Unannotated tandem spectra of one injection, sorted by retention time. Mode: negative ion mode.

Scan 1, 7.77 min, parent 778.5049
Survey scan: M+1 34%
mass	norm. int.
60.9930	100
163.9520	41
712.4629	39
225.9334	38

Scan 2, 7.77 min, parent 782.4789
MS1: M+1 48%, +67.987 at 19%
mass	norm. int.
60.9916	100
235.9541	68
696.3126	67
363.8178	55

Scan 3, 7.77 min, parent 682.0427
mass	norm. int.
453.0341	100
302.1933	80
60.9925	75
213.0144	56
426.2049	44
450.2563	44
99.0176	43
636.1430	41
84.9757	38

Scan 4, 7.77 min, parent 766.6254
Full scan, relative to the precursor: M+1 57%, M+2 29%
mass	norm. int.
60.9873	100
702.5064	65
108.0555	48
167.9513	43
84.0599	38

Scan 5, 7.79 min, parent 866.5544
mass	norm. int.
60.9926	100
91.9634	45
229.9073	41
174.2819	38
116.1692	36
60.0942	33
220.6558	32

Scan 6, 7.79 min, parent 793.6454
mass	norm. int.
279.2335	100
303.2325	49
61.9873	13
60.9919	12
356.1682	8
427.0046	8
66.9444	8
65.9527	7
92.8854	7

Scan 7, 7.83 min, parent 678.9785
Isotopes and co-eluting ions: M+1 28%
mass	norm. int.
166.9919	100
215.1283	60
60.9071	22
215.1034	20
314.9874	15
395.9445	12
364.2093	11
555.0881	11
73.0615	8

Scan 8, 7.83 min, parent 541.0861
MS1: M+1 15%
mass	norm. int.
497.0956	100
213.0136	87
302.2409	14
195.0235	10
55.9168	7

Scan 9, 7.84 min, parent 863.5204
mass	norm. int.
213.0142	100
60.9873	73
60.9901	57
389.1751	47
110.0380	40

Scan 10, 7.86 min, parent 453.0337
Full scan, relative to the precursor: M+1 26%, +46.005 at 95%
mass	norm. int.
453.0333	100
215.0378	62
213.0137	54
143.0106	26
302.2319	13
60.9257	13
60.9288	10
430.4640	8
366.9750	8
159.1452	7

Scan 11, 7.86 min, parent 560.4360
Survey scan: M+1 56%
mass	norm. int.
560.4349	100
60.9924	15
50.0084	10
383.7195	8

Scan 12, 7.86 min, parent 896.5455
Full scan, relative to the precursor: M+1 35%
mass	norm. int.
215.3274	100
121.3373	14
76.3684	13
77.2108	12
66.1821	12
88.6327	12
138.7485	11
79.5423	11
73.6555	11
119.7131	11

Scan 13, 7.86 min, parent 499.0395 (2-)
mass	norm. int.
453.0333	100
215.3081	68
215.3336	30
60.8664	28
435.9594	14
61.3537	14
300.3522	13
213.0150	13
252.5038	13

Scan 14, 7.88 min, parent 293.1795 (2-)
mass	norm. int.
293.1791	100
96.9589	50
252.9895	3
229.0284	3
193.1594	3
272.9970	2
60.9936	2
92.9943	2
242.9853	2
244.9833	2
60.9903	1
138.6351	1
133.1982	1
96.8842	1
102.9307	1
87.6753	1
66.0949	1
65.8117	1

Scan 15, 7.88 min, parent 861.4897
mass	norm. int.
213.0135	100
775.5994	63
154.9750	56
322.7217	53
676.4175	53

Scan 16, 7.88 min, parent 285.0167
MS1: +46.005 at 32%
mass	norm. int.
257.0211	100
264.9859	35
244.9838	21
216.9881	15
178.9914	11
61.0397	7
282.9062	6
52.0014	6
112.0380	6

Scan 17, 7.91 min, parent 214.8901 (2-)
mass	norm. int.
194.9868	100
214.8869	70
166.9921	62
128.9941	35
60.9694	33
195.0055	18
125.8724	17
157.8624	17
116.9946	14
122.8929	14
157.6498	14
230.6960	13
75.9171	12
67.8018	12
172.2291	12
69.8484	11
132.1526	11
193.6868	11
58.9852	11
80.1591	10

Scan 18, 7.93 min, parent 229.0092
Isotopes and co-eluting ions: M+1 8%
mass	norm. int.
229.0091	100

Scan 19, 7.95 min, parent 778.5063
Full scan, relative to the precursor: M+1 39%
mass	norm. int.
60.9909	100
255.2326	64
518.2191	45
302.2448	44
776.0493	43
235.9619	42
215.1338	40

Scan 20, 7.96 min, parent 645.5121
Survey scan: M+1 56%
mass	norm. int.
59.0128	100
60.9904	45
302.1821	29
66.9013	26
244.8214	25

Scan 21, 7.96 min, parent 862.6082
mass	norm. int.
213.0144	100
225.2622	53
226.1570	50
353.1675	47
805.1099	46
459.6934	46
407.7220	44

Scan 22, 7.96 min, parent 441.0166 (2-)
mass	norm. int.
441.0164	100
215.6947	34
60.8185	7
282.3586	6
287.2510	6
98.1928	5
51.2204	5
184.0582	5
421.8241	5
56.6948	5
90.0446	5

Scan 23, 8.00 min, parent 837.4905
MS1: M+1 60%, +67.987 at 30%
mass	norm. int.
279.2333	100
60.9927	32
70.0795	19
176.0483	17
135.0694	16
642.0816	16
708.0115	16
77.1030	16
104.0016	15

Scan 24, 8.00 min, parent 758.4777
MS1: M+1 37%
mass	norm. int.
370.6534	100
302.1945	100
216.0675	86
478.5670	84
729.2476	83
74.0915	73

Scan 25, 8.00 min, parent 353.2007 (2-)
mass	norm. int.
353.2007	100
96.9590	38
216.5182	22
332.9838	8
266.9860	7
246.8425	5
137.0981	4
76.0084	4
121.0432	4

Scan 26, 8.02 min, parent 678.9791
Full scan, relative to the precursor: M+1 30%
mass	norm. int.
166.9922	100
215.1178	79
60.9084	26
314.9852	12
678.9790	12
340.0638	11
576.6605	10

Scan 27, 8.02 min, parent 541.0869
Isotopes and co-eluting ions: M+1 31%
mass	norm. int.
497.0971	100
213.0145	67
60.9925	14
393.1094	7
521.0022	6

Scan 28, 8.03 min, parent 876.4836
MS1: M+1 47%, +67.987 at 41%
mass	norm. int.
60.9899	100
60.9933	90
334.3324	52
376.8899	47
142.8689	47
210.0024	46
234.7763	45
164.9019	41

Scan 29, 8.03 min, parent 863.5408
mass	norm. int.
213.0137	100
60.9896	75
81.0997	27

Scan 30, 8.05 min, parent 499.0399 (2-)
mass	norm. int.
453.0329	100
60.9946	28
302.1921	27
288.6165	17
387.2444	17
344.4018	16
86.0256	16
60.9915	16
182.6606	16
102.7059	15
238.4571	15
58.8327	13

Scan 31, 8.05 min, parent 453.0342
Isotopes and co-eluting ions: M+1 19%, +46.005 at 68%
mass	norm. int.
453.0343	100
213.0141	47
143.0103	21
302.2384	9
60.9914	8
239.0112	7

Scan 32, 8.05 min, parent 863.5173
mass	norm. int.
60.9896	100
302.2414	65
213.0134	63
517.8078	56
165.9297	51
111.0302	46
484.9956	45
435.0207	45
225.2451	40

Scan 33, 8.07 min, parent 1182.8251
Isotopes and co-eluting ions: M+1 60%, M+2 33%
mass	norm. int.
155.0819	100
715.3928	98
464.9395	92
778.8176	91
175.8511	90
436.0640	89
514.8198	88

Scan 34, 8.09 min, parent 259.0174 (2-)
mass	norm. int.
259.0174	100
213.0139	28
143.0104	11
239.0142	6
214.8820	6
192.9893	3
163.0172	3
211.0163	2
218.9870	2
257.0054	2
214.9072	2
60.9717	2
189.0172	1
171.0055	1
231.0277	1
101.6261	1
269.5659	1
61.0478	1
110.6802	1
77.4502	1
60.8368	1

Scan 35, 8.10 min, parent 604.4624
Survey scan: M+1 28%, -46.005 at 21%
mass	norm. int.
604.4619	100
350.2372	72
60.9944	29
147.9907	13
106.9692	13

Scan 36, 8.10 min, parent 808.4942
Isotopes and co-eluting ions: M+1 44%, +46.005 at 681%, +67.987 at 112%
mass	norm. int.
214.8519	100
60.9859	26
302.1908	24
269.1330	15
144.0121	14
239.0804	13
366.4180	12
119.8622	11
360.1148	11

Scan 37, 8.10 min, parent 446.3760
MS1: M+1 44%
mass	norm. int.
446.3766	100
163.0753	24
358.1985	6
129.0665	5
373.2074	5
116.9814	5
94.9286	5
52.9363	5
126.0526	5

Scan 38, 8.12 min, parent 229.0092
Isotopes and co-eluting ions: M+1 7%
mass	norm. int.
229.0091	100

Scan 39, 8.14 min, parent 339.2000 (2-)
mass	norm. int.
339.2000	100
183.0111	6
278.9854	5
60.9925	5
298.9929	4
318.9805	4
58.7192	2
239.8804	2
88.4181	2
290.9860	2
196.9279	2
187.4425	2
63.5363	2
181.5971	2
52.8451	2
50.0485	2

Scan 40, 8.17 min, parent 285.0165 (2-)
mass	norm. int.
257.0219	100
264.9873	47
217.1894	22
244.9842	20
216.9892	13
178.9922	8
296.3567	8
211.7201	8
82.8180	8
187.2280	7
109.3393	7
154.2103	7
102.5716	7
150.6474	6
88.4532	6
126.4933	6

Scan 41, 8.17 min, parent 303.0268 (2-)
mass	norm. int.
257.0219	100
282.9838	47
216.9890	45
262.9916	24
60.9923	20
166.9922	17
51.4362	17
108.3851	17
217.1687	17
191.5847	16
79.9558	15
312.3880	15
78.6703	14
116.9949	14
51.8323	12
73.7453	11

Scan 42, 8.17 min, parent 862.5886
mass	norm. int.
213.0134	100
302.2329	79
273.7983	70
603.8219	68
256.8916	65
586.9760	62
138.1839	58
162.8542	57
216.1853	57

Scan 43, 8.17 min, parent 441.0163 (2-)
mass	norm. int.
441.0166	100
215.6880	34
60.8180	10
96.9592	8
400.9831	7
67.7414	6
87.2673	6
143.3267	5
51.0053	5
52.2442	5

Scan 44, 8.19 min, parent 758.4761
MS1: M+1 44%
mass	norm. int.
60.9921	100
746.0465	59
60.9952	53
283.0701	48
329.0659	48
91.0166	42

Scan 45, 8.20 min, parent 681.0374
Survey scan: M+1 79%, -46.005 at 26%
mass	norm. int.
60.9926	100
681.0389	68
388.4444	52
54.0186	43
60.9956	41
336.7421	41
76.0888	40
70.9528	39

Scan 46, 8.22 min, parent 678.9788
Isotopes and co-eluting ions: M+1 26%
mass	norm. int.
166.9920	100
214.8414	71
214.8663	30
60.9894	25
314.9844	17
678.9870	16
477.1006	15
60.9929	14
514.8346	13
206.9464	12

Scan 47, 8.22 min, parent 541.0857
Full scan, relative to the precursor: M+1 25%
mass	norm. int.
497.0954	100
213.0138	65
195.0236	10
424.2454	6
88.0141	6
432.9813	5

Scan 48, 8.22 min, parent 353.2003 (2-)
mass	norm. int.
353.2002	100
96.9590	45
216.5042	13
216.5293	9
292.9847	9
60.7476	8
332.9881	6
266.9866	6
276.8301	5
118.7308	5
72.9728	4
310.8827	4
53.6191	4

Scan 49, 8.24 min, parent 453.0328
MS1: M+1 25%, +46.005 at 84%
mass	norm. int.
453.0348	100
213.0138	49
143.0108	27
60.9946	12
60.9913	11
145.9756	7
92.9949	7

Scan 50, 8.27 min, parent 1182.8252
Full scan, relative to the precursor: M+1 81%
mass	norm. int.
96.8572	100
757.1398	99
708.5128	82
511.5448	82
359.2138	82
235.1235	81

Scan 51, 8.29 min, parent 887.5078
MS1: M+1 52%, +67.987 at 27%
mass	norm. int.
281.2488	100
703.2201	29
197.7672	25
466.3712	24
265.1049	22

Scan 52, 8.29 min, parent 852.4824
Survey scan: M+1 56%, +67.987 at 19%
mass	norm. int.
61.0000	100
152.9960	83
277.2169	77
737.8418	70
78.9580	69
60.9968	68
168.9925	65
542.1494	58
71.9695	58
458.5249	58

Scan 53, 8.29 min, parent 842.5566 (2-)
mass	norm. int.
255.2330	100
327.2342	37
782.5398	35
319.2251	30
750.7947	28
1018.0432	26
179.9533	24
488.7560	23
367.4613	23
174.9481	22
154.6573	22
221.0255	21

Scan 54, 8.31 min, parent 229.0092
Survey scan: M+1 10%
mass	norm. int.
229.0091	100
214.9892	1

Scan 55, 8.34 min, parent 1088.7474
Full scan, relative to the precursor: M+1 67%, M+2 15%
mass	norm. int.
197.1282	100
302.1887	60
143.1177	55
155.0817	50
256.2015	45
508.3519	42
893.6086	35
212.0391	31
82.0283	29

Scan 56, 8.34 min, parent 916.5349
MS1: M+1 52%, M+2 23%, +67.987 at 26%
mass	norm. int.
112.9844	100
302.2345	67
498.8446	48
778.3536	44
274.3416	42
79.0225	39
297.2679	38
92.8911	37
93.0058	36

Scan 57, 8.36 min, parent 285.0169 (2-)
mass	norm. int.
257.0216	100
264.9891	34
217.0539	27
244.9843	23
216.9902	16
60.7139	8
60.7167	8
65.2970	7
92.9357	7
273.5065	6
88.9580	6
116.7819	6
204.8643	6
120.7437	6
203.2113	6
220.9554	6

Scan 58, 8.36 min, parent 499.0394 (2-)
mass	norm. int.
453.0355	100
60.9929	29
60.9961	18
73.9607	15
458.9976	15
117.9468	14
75.8128	14
77.1569	13
81.7176	13
51.1964	12
88.7249	12

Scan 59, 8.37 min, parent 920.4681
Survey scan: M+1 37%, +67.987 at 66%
mass	norm. int.
557.9340	100
104.5872	98
77.4682	90
78.9581	89
627.4162	87
72.6571	85

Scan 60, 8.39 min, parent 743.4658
mass	norm. int.
60.9950	100
302.1879	88
78.9580	79
152.9949	73
303.2335	52
528.3317	46
221.7761	40

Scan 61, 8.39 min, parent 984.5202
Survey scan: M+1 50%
mass	norm. int.
112.9846	100
711.4142	62
497.2304	43
349.6968	41
331.6792	39
761.5181	39
397.6678	37
134.0170	36

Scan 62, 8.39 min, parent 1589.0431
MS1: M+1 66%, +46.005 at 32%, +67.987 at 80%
mass	norm. int.
478.5768	100
424.6110	97
197.6814	91
111.0465	86

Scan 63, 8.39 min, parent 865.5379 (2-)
mass	norm. int.
61.9872	100
60.9909	51
223.7867	25
375.7921	25
799.7908	25
193.0029	24
66.0872	24
87.9696	24
280.9539	22
134.8981	22
84.7860	20
136.4608	20

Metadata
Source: Mus musculus
Instrument: Thermo Q Exactive HF-X Orbitrap
Genotype: wild type
Material: liver
Strain: C57BL/6J
Method: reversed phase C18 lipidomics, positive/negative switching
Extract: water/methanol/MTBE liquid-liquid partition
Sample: chromatography: Reversed phase; Acquity BEH C18 (100 x 2.1mm, 1.7um)
Title: p53 K316P mutation results in increased liver triglyceride levels and increased rates of de novo lipogenesis.
Accession: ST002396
